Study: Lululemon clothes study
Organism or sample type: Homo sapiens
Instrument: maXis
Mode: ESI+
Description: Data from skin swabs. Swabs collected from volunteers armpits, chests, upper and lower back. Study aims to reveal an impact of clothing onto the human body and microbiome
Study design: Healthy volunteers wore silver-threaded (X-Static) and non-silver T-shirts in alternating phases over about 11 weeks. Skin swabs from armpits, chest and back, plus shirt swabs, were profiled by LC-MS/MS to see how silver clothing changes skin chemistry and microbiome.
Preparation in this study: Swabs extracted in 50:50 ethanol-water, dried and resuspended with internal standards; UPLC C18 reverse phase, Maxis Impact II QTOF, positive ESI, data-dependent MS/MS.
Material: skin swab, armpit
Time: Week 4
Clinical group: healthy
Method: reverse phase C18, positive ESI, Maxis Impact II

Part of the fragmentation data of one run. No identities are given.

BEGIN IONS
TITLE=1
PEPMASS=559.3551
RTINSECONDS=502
81.030 17
101.112 15
115.074 16
115.111 55
116.102 14
117.090 100
161.034 14
173.153 37
175.131 33
189.002 27
190.978 15
191.023 17
205.037 14
231.197 13
233.174 18
247.044 42
249.061 30
251.058 21
267.066 25
290.150 18
305.083 14
309.105 30
347.278 18
349.255 19
365.140 30
365.161 15
442.765 14
559.352 62
END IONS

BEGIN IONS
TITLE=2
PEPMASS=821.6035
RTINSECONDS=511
99.081 18
101.096 16
115.079 20
115.112 45
116.114 13
117.091 75
119.097 7
173.153 100
174.160 24
175.130 67
176.136 9
177.136 7
203.163 8
231.194 35
233.176 47
234.176 13
247.199 8
261.714 9
291.217 25
307.242 8
309.221 8
349.260 9
350.243 8
407.300 14
465.343 14
523.372 10
581.421 9
755.552 10
END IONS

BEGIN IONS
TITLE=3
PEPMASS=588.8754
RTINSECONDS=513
83.084 36
97.105 42
99.077 44
115.081 56
115.113 40
116.117 34
117.091 100
173.154 93
174.168 38
175.136 38
176.134 35
190.997 40
191.029 52
232.108 39
233.066 73
233.170 43
247.043 60
248.049 34
252.072 35
262.071 34
290.157 36
291.219 52
307.080 36
307.105 62
320.677 34
369.145 40
541.272 35
579.379 39
END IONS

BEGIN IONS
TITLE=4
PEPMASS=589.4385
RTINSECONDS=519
99.079 4
101.096 7
115.075 11
115.112 62
116.114 5
117.091 100
118.094 4
135.101 4
159.137 2
173.119 5
173.154 55
174.155 7
175.133 56
176.136 7
231.195 7
232.197 2
233.175 35
234.178 5
251.181 2
291.216 11
349.257 6
367.269 3
407.301 3
408.300 2
425.309 2
465.339 2
483.350 2
581.425 2
END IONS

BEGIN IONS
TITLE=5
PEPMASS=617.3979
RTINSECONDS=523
101.098 16
115.111 34
117.090 51
159.142 18
173.152 49
174.152 16
175.129 45
177.142 16
193.020 17
207.013 19
218.762 16
226.008 16
228.052 21
231.160 25
232.200 20
233.175 23
247.050 26
250.109 20
291.212 39
307.247 18
309.103 23
350.254 18
363.130 19
403.199 18
423.178 18
532.385 23
613.938 18
617.400 100
END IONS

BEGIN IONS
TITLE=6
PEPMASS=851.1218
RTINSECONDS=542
87.047 11
97.062 18
100.081 9
101.064 10
115.112 43
115.149 10
117.091 64
118.094 13
173.154 100
174.133 9
174.157 9
174.843 12
175.109 10
175.132 40
191.170 14
203.170 15
231.168 10
231.195 31
233.175 26
247.184 9
262.194 9
289.250 9
291.217 34
309.218 11
347.280 12
349.264 21
407.256 13
582.421 14
END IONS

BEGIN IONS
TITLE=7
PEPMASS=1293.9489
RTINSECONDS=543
101.094 5
115.111 27
117.067 5
117.090 13
159.136 8
173.152 100
174.154 12
175.131 10
189.151 7
231.195 33
232.200 8
233.173 12
235.183 6
249.208 14
250.214 6
307.243 8
308.250 5
309.232 6
347.275 6
348.278 8
365.289 9
405.322 5
407.301 7
481.375 11
539.430 10
597.432 5
831.601 5
1293.951 31
END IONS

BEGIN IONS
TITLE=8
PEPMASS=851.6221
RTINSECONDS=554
99.081 15
101.092 27
115.075 29
115.112 25
117.091 27
173.154 100
174.154 33
175.131 68
193.144 13
231.195 23
232.190 13
233.174 55
234.177 22
234.213 17
249.205 13
251.185 13
262.184 16
273.206 12
289.231 15
291.217 25
293.225 12
309.233 11
349.247 11
349.304 17
389.282 12
408.310 13
466.358 13
659.528 14
END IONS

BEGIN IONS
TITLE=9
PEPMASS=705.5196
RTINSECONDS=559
99.080 4
101.096 14
115.074 12
115.111 46
116.115 5
117.091 100
118.095 10
157.123 10
159.138 6
160.140 4
173.153 68
174.156 12
175.133 67
176.137 8
191.159 5
231.194 22
232.196 4
233.174 40
234.177 6
291.216 14
292.220 4
309.225 6
349.259 7
350.262 5
407.301 9
408.305 5
425.306 4
523.383 4
END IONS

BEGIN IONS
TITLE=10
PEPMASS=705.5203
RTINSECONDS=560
97.100 6
99.081 5
101.095 15
115.075 10
115.112 75
116.113 7
117.090 100
118.094 7
135.098 8
157.122 8
159.138 8
173.120 5
173.152 94
174.157 12
175.132 47
176.136 15
189.142 5
203.177 5
231.196 16
233.175 40
234.177 6
289.239 7
291.215 23
292.222 4
349.254 13
367.270 6
407.294 7
523.383 8
END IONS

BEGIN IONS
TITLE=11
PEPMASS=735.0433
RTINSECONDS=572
101.097 23
115.073 7
115.112 60
116.112 9
117.090 100
159.139 8
173.153 89
174.156 23
175.132 69
176.136 8
191.164 7
192.167 8
231.195 28
233.175 35
234.178 11
252.185 9
291.216 24
309.230 6
349.258 21
367.275 7
407.306 8
465.346 8
483.353 7
523.373 7
524.388 6
541.394 7
581.417 9
639.453 7
END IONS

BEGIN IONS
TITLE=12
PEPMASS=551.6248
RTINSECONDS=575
115.110 38
270.327 8
298.346 15
299.257 36
299.357 41
548.547 60
549.070 10
551.632 100
END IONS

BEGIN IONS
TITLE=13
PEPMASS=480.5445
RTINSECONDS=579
226.245 7
229.259 13
243.203 7
254.286 7
256.303 9
298.355 10
309.885 7
477.941 4
478.516 7
480.546 100
END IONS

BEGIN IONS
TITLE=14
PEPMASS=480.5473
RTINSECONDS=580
173.154 6
195.123 7
229.271 9
230.267 6
255.287 7
256.300 8
257.290 4
268.298 6
270.317 7
298.345 6
299.340 3
464.523 5
477.206 4
477.419 3
478.521 5
478.930 4
480.547 100
END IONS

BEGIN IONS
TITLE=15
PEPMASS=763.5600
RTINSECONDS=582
115.075 23
115.112 73
116.115 13
117.091 65
118.094 11
135.101 8
159.137 21
173.153 100
175.132 65
175.196 9
176.137 11
231.191 23
232.196 17
233.173 89
234.186 10
249.210 12
255.230 15
283.261 13
287.952 9
289.201 11
289.239 9
291.215 32
349.254 9
350.262 9
407.298 26
425.313 11
426.310 9
465.344 19
END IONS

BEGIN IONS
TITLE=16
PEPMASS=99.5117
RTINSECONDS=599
79.019 46
86.942 55
88.005 58
88.020 100
89.002 58
97.008 90
97.027 51
END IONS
